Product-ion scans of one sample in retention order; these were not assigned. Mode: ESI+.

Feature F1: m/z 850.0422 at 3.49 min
<peaks>
(807.9966 1.00)
(471.9525 0.56)
(809.0034 0.56)
(288.0084 0.53)
(383.9463 0.46)
(223.8392 0.44)
(506.9560 0.44)
(850.0452 0.44)
(675.9594 0.43)
(439.2129 0.40)
</peaks>

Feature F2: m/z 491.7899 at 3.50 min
<peaks>
(133.0851 1.00)
(483.7901 0.86)
(155.1048 0.75)
(283.1940 0.69)
(252.1682 0.58)
(265.1617 0.58)
(188.0954 0.54)
(483.2816 0.52)
(243.1769 0.51)
(254.1451 0.49)
</peaks>

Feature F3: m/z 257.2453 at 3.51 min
<peaks>
(257.2472 1.00)
(252.7178 0.60)
(163.1363 0.58)
(223.1734 0.56)
(229.0895 0.51)
(227.0719 0.50)
(236.0226 0.49)
(241.0580 0.47)
(151.0391 0.44)
(213.0364 0.40)
</peaks>

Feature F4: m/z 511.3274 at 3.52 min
<peaks>
(503.3140 1.00)
(221.1362 0.71)
(502.8122 0.64)
(133.0861 0.62)
(505.2912 0.56)
(511.3323 0.53)
(276.1506 0.50)
(177.1130 0.49)
(374.2119 0.45)
(506.2879 0.43)
</peaks>

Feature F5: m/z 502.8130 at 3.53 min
<peaks>
(133.0828 1.00)
(177.1115 0.88)
(144.0775 0.41)
(221.1352 0.34)
(199.1323 0.28)
(89.0602 0.26)
(243.1492 0.26)
(254.1356 0.26)
(429.0730 0.26)
(232.1235 0.26)
</peaks>

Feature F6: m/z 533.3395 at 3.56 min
<peaks>
(89.0586 1.00)
(533.3380 0.87)
(177.1147 0.77)
(298.1636 0.72)
(210.1100 0.68)
(527.3303 0.62)
(254.1356 0.60)
(133.0837 0.60)
(184.1116 0.57)
(404.1894 0.57)
</peaks>

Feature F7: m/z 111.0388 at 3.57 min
<peaks>
(87.0038 1.00)
(111.0411 0.88)
(95.0825 0.70)
(96.0055 0.58)
(99.0131 0.54)
(99.1158 0.26)
(87.0650 0.11)
</peaks>

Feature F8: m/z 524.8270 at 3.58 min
<peaks>
(133.0863 1.00)
(221.1388 0.70)
(89.0742 0.55)
(324.0318 0.42)
(516.3168 0.42)
(124.0829 0.40)
(342.2451 0.40)
(319.0377 0.39)
(261.0496 0.37)
(457.9103 0.34)
</peaks>

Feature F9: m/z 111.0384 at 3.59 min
<peaks>
(100.0303 1.00)
(99.0121 0.80)
(79.0095 0.48)
(77.9967 0.44)
(108.0176 0.40)
(88.0229 0.33)
(88.9880 0.12)
</peaks>

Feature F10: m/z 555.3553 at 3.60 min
<peaks>
(538.3297 1.00)
(549.3123 0.85)
(549.8157 0.75)
(177.1136 0.70)
(539.3082 0.65)
(133.0829 0.63)
(117.0934 0.59)
(298.1775 0.56)
(210.1130 0.55)
(89.0593 0.52)
</peaks>

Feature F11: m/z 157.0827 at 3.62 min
<peaks>
(157.0825 1.00)
(139.0730 0.39)
</peaks>

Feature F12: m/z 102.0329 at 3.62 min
<peaks>
(97.0280 1.00)
(100.0333 0.97)
(84.9576 0.91)
(85.0273 0.51)
</peaks>

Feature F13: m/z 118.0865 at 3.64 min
<peaks>
(118.0864 1.00)
(106.5248 0.47)
</peaks>

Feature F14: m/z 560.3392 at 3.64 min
<peaks>
(133.0865 1.00)
(89.0574 0.52)
(221.1394 0.45)
(486.1281 0.45)
(177.1082 0.44)
(540.5138 0.43)
(409.1164 0.41)
(340.2290 0.41)
(441.2693 0.39)
(252.1714 0.37)
</peaks>

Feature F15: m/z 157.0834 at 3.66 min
<peaks>
(157.0833 1.00)
(129.9798 0.22)
(115.9667 0.19)
(125.0436 0.16)
(140.1154 0.13)
(139.0795 0.10)
</peaks>

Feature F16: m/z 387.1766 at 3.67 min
<peaks>
(205.0863 1.00)
(304.0764 0.34)
(117.0977 0.25)
(333.1233 0.25)
(251.0488 0.24)
(297.2890 0.24)
(321.0719 0.23)
(206.0923 0.21)
(314.9883 0.21)
(329.0683 0.21)
</peaks>

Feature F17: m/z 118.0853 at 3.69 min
<peaks>
(118.0854 1.00)
(91.0552 0.22)
</peaks>

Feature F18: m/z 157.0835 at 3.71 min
<peaks>
(157.0848 1.00)
(90.9793 0.23)
(121.0281 0.21)
(120.9756 0.17)
(145.0958 0.16)
(117.9316 0.15)
(113.0586 0.14)
(104.0950 0.04)
</peaks>

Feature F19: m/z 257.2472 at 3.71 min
<peaks>
(257.2478 1.00)
(175.1149 0.58)
(224.1753 0.52)
(240.2283 0.49)
(171.9566 0.47)
(239.1480 0.45)
(107.0815 0.44)
(167.1471 0.44)
(202.2291 0.43)
(231.0191 0.41)
</peaks>

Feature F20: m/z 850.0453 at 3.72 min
<peaks>
(807.9957 1.00)
(372.0536 0.17)
(287.9981 0.16)
(828.5057 0.16)
(523.9550 0.14)
(327.2099 0.14)
(451.9736 0.14)
(850.0338 0.13)
(243.9338 0.13)
(483.0075 0.13)
</peaks>

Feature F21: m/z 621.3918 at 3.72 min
<peaks>
(89.0592 1.00)
(133.0855 0.79)
(269.9506 0.72)
(615.3538 0.72)
(337.0789 0.70)
(621.3890 0.67)
(453.2763 0.66)
(613.3753 0.65)
(132.9933 0.63)
(426.9053 0.62)
</peaks>

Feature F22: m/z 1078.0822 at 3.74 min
<peaks>
(157.0851 1.00)
(396.9282 0.32)
(444.9768 0.29)
(871.6843 0.29)
(641.0733 0.29)
(1037.4049 0.29)
(158.0800 0.28)
(154.0938 0.28)
(154.0395 0.27)
(107.9638 0.25)
</peaks>

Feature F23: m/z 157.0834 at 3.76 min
<peaks>
(157.0853 1.00)
(147.0530 0.20)
(116.9708 0.17)
(133.0347 0.17)
(137.0171 0.13)
(139.0022 0.10)
(149.1662 0.05)
</peaks>

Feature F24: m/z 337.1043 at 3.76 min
<peaks>
(337.1049 1.00)
(83.0246 0.35)
(265.2290 0.31)
(285.0707 0.30)
(150.0635 0.30)
(320.2889 0.29)
(306.6716 0.28)
(229.0836 0.28)
(295.0687 0.26)
(94.0290 0.24)
</peaks>

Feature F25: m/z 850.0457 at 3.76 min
<peaks>
(807.9975 1.00)
(420.9911 0.47)
(807.3964 0.42)
(227.1709 0.39)
(809.0016 0.39)
(850.0372 0.37)
(592.0368 0.35)
(675.9712 0.33)
(245.9377 0.33)
(543.9441 0.32)
</peaks>

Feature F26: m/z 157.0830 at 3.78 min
<peaks>
(157.0841 1.00)
(139.0772 0.14)
(139.9813 0.12)
(101.9482 0.10)
(120.9866 0.10)
</peaks>

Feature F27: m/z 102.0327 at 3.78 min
<peaks>
(88.0225 1.00)
(97.0289 0.67)
(79.0164 0.58)
(88.9579 0.22)
</peaks>

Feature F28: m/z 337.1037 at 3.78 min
<peaks>
(337.1042 1.00)
(250.1330 0.24)
(125.0280 0.24)
(297.0765 0.23)
(283.0235 0.22)
(151.0929 0.21)
(261.1444 0.21)
(297.1793 0.21)
(164.9594 0.20)
(240.2346 0.20)
</peaks>

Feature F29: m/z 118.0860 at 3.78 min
<peaks>
(118.0848 1.00)
(86.3208 0.10)
</peaks>

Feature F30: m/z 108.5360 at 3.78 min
<peaks>
(86.0053 1.00)
(87.0026 0.77)
(90.9452 0.68)
(99.8653 0.41)
</peaks>

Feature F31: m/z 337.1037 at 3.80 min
<peaks>
(337.1067 1.00)
(236.1081 0.31)
(275.1922 0.30)
(116.0716 0.24)
(233.1574 0.24)
(220.0188 0.23)
(279.2169 0.23)
(227.1648 0.23)
(243.0002 0.23)
(279.1439 0.23)
</peaks>

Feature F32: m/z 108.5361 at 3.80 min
<peaks>
(98.5104 1.00)
(87.0019 0.47)
</peaks>

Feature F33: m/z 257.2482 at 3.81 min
<peaks>
(257.2477 1.00)
(76.0773 0.58)
(218.9291 0.49)
(129.0906 0.43)
(98.0184 0.42)
(135.1155 0.42)
(113.0565 0.36)
(239.1391 0.35)
(165.0360 0.33)
(251.0172 0.32)
</peaks>

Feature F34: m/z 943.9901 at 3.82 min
<peaks>
(943.9937 1.00)
(780.8264 0.27)
(403.1990 0.25)
(664.6879 0.21)
(692.3597 0.20)
(173.0821 0.19)
(227.1709 0.19)
(690.8644 0.18)
(904.8693 0.18)
(819.8658 0.18)
</peaks>

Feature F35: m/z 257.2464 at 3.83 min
<peaks>
(196.7987 1.00)
(167.0547 0.69)
(221.1557 0.65)
(238.1532 0.65)
(241.0489 0.54)
(89.0555 0.52)
(235.1501 0.52)
(219.1911 0.51)
(239.1636 0.51)
(245.1090 0.49)
</peaks>

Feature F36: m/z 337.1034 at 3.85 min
<peaks>
(337.1012 1.00)
(319.7163 0.24)
(151.0949 0.20)
(256.0026 0.19)
(295.2599 0.18)
(261.1404 0.18)
(232.0630 0.18)
(133.0989 0.17)
(109.0989 0.16)
(239.2466 0.16)
</peaks>

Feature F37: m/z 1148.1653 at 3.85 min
<peaks>
(227.1635 1.00)
(897.5825 0.24)
(943.9955 0.23)
(338.0361 0.22)
(995.0931 0.22)
(894.8032 0.20)
(829.1990 0.19)
(944.0656 0.19)
(634.0413 0.18)
(777.8683 0.18)
</peaks>

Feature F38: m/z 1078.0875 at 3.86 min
<peaks>
(157.0840 1.00)
(158.0886 0.25)
(154.0956 0.22)
(554.9084 0.19)
(823.7240 0.15)
(251.0678 0.14)
(227.1679 0.14)
(1037.0792 0.13)
(125.0303 0.12)
(156.1763 0.12)
</peaks>

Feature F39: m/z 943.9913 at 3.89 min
<peaks>
(943.9943 1.00)
(267.0322 0.14)
(940.9774 0.14)
(693.8409 0.13)
(308.1006 0.13)
(841.1317 0.13)
(834.1296 0.12)
(480.6996 0.12)
(507.4935 0.12)
(492.9767 0.11)
</peaks>

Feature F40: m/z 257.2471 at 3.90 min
<peaks>
(257.2508 1.00)
(178.9982 0.61)
(245.1060 0.59)
(154.0791 0.53)
(98.9734 0.51)
(139.1453 0.47)
(229.0385 0.43)
(239.1452 0.40)
(156.9300 0.38)
(81.0690 0.31)
</peaks>

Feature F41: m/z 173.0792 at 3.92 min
<peaks>
(173.0821 1.00)
(149.9515 0.40)
(155.1048 0.33)
(130.0524 0.26)
(138.1621 0.05)
</peaks>

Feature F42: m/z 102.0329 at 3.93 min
<peaks>
(88.0239 1.00)
(97.0283 0.78)
(89.0217 0.49)
(88.1181 0.19)
</peaks>

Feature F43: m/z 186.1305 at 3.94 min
<peaks>
(163.1139 1.00)
(181.1235 0.54)
(186.1266 0.37)
(164.1104 0.22)
(140.9993 0.20)
(167.0882 0.19)
(84.9558 0.16)
(153.0420 0.16)
(113.9589 0.16)
(75.0267 0.16)
</peaks>

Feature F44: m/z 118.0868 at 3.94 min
<peaks>
(118.0877 1.00)
(82.0097 0.20)
(112.7841 0.02)
</peaks>

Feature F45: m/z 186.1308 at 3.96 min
<peaks>
(186.1347 1.00)
(181.1214 0.92)
(163.1160 0.87)
(176.0582 0.59)
(121.1004 0.51)
(127.0927 0.49)
(169.1219 0.48)
(84.9613 0.43)
(164.1168 0.39)
(145.1020 0.39)
</peaks>

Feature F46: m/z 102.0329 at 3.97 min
<peaks>
(97.0280 1.00)
(79.0183 0.93)
(84.9613 0.78)
(88.0202 0.53)
(98.0303 0.22)
</peaks>

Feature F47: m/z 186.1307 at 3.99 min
<peaks>
(163.1138 1.00)
(176.0634 0.39)
(186.1301 0.32)
(100.1199 0.28)
(151.0002 0.28)
(163.1321 0.25)
(85.1117 0.24)
(134.9678 0.24)
(75.0250 0.23)
(181.1218 0.23)
</peaks>

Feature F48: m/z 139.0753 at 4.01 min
<peaks>
(121.0652 1.00)
(139.0722 0.88)
(128.0379 0.41)
(125.0458 0.40)
(95.0498 0.40)
(96.0776 0.32)
(122.0200 0.32)
(116.0288 0.31)
(121.0270 0.31)
(137.0426 0.30)
</peaks>

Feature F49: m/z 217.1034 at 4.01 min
<peaks>
(186.1131 1.00)
(184.0522 0.90)
(178.1003 0.82)
(97.9889 0.71)
(176.8344 0.69)
(85.1042 0.67)
(199.0669 0.54)
</peaks>

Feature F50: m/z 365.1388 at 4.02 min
<peaks>
(255.9993 1.00)
(303.0565 1.00)
(324.1391 0.95)
(326.9261 0.86)
(172.1157 0.84)
(319.1050 0.81)
(269.0272 0.79)
(290.9815 0.78)
(215.9654 0.74)
(289.0180 0.67)
</peaks>

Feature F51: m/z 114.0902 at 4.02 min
<peaks>
(114.0900 1.00)
(97.0289 0.74)
(91.0002 0.43)
</peaks>

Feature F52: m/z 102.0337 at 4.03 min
<peaks>
(79.0182 1.00)
(88.0228 0.78)
(84.9594 0.58)
(97.0280 0.53)
(91.0302 0.44)
(88.0080 0.42)
</peaks>

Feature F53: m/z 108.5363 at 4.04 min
<peaks>
(95.0088 1.00)
(96.0074 0.75)
(98.9317 0.14)
</peaks>

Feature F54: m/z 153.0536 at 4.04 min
<peaks>
(153.0565 1.00)
(137.1054 0.45)
(130.0137 0.37)
(121.0251 0.35)
</peaks>

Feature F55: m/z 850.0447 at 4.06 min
<peaks>
(808.0040 1.00)
(593.6288 0.29)
(231.0796 0.28)
(676.9968 0.28)
(810.0189 0.27)
(514.9771 0.26)
(655.9895 0.26)
(577.1888 0.26)
(601.0188 0.26)
(809.0250 0.26)
</peaks>

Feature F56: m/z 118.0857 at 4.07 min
<peaks>
(118.0860 1.00)
(81.2230 0.01)
</peaks>

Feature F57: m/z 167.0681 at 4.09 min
<peaks>
(139.0387 1.00)
(107.0848 0.76)
(111.0825 0.59)
(95.0476 0.55)
(111.0448 0.52)
(151.0954 0.52)
(112.0042 0.46)
(148.9744 0.42)
(162.0058 0.41)
</peaks>

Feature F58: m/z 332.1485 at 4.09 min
<peaks>
(149.0583 1.00)
(311.1718 0.63)
(214.9266 0.60)
(291.1376 0.55)
(235.1225 0.51)
(267.0256 0.49)
(315.1754 0.41)
(303.1827 0.41)
(124.0120 0.39)
(150.0586 0.39)
</peaks>

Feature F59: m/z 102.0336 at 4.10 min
<peaks>
(79.0183 1.00)
(85.4623 0.91)
(88.0239 0.85)
(90.5267 0.81)
</peaks>

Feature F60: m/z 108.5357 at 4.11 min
<peaks>
(98.5120 1.00)
(87.0049 0.27)
(88.0192 0.19)
(97.5172 0.17)
(97.1837 0.11)
(97.4583 0.10)
</peaks>

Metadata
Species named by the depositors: Homo sapiens
Instrument: maXis
Run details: material: personal beauty product; method: UPLC-Q-TOF maXis positive mode
Data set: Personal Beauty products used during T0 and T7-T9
